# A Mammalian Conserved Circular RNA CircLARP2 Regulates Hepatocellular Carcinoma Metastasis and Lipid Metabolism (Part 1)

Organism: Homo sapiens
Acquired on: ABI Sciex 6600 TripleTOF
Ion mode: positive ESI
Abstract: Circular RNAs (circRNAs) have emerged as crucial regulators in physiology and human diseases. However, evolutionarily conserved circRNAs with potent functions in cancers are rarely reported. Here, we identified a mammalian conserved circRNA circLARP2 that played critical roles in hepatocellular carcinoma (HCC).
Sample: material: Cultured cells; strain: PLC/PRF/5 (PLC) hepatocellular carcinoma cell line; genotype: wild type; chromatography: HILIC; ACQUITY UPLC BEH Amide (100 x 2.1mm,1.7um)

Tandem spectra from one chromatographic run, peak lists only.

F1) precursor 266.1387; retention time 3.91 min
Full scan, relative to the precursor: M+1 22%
85.0261 100
105.0367 9
60.0817 5

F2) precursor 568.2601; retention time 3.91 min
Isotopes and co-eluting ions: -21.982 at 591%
481.2271 100
463.2115 45
341.2939 9
427.3074 9

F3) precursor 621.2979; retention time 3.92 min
283.0205 100
621.2919 61
361.2741 49
339.2875 24
269.2192 12
441.2343 12
603.2670 12

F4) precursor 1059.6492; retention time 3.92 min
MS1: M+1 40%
1059.6516 100
1059.2446 4
1059.4275 4
1059.9581 4
1060.0588 4

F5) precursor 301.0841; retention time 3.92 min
70.0621 100
84.0597 60
151.0986 60
152.0796 60
169.1140 60
70.0704 40
98.0580 40
124.0825 40
124.0903 20
141.1160 20
152.0242 20
153.1072 20
166.0941 20
169.0976 20

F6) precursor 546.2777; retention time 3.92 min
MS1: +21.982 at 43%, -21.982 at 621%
459.2342 100
459.2523 100
207.9913 32
441.2227 25
339.2851 21
528.2609 13
189.9949 9
459.2944 9
516.2443 9
516.2603 9
83.0860 4
88.0365 4
88.0431 4
95.0823 4

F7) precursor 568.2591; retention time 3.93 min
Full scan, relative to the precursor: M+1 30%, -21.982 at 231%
481.2366 100
463.2178 51
568.2646 40
463.2511 12
481.2767 12
184.0645 6
427.2845 6
427.3077 6
463.2420 6
538.2325 6
538.2554 6

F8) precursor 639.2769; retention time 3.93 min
184.0702 100
298.9866 38
185.0667 12
185.0801 12
299.0036 12
339.2928 12
341.3096 12
459.2011 12

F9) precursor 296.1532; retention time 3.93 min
46.0640 100
146.0307 100
100.0229 67
41.0380 33
59.0525 33
149.0158 33
149.0261 33
233.1565 33

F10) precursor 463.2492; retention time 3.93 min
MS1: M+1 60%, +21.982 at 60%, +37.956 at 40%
70.0645 100
120.0815 50
147.0650 50
217.1344 50
235.0981 50
250.9808 50
332.1532 50
342.0161 50

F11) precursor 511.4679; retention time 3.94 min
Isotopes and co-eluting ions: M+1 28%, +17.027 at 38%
189.0682 100

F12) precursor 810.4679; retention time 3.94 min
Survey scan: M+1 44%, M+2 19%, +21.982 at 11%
810.4682 100
184.0759 13
792.4315 3
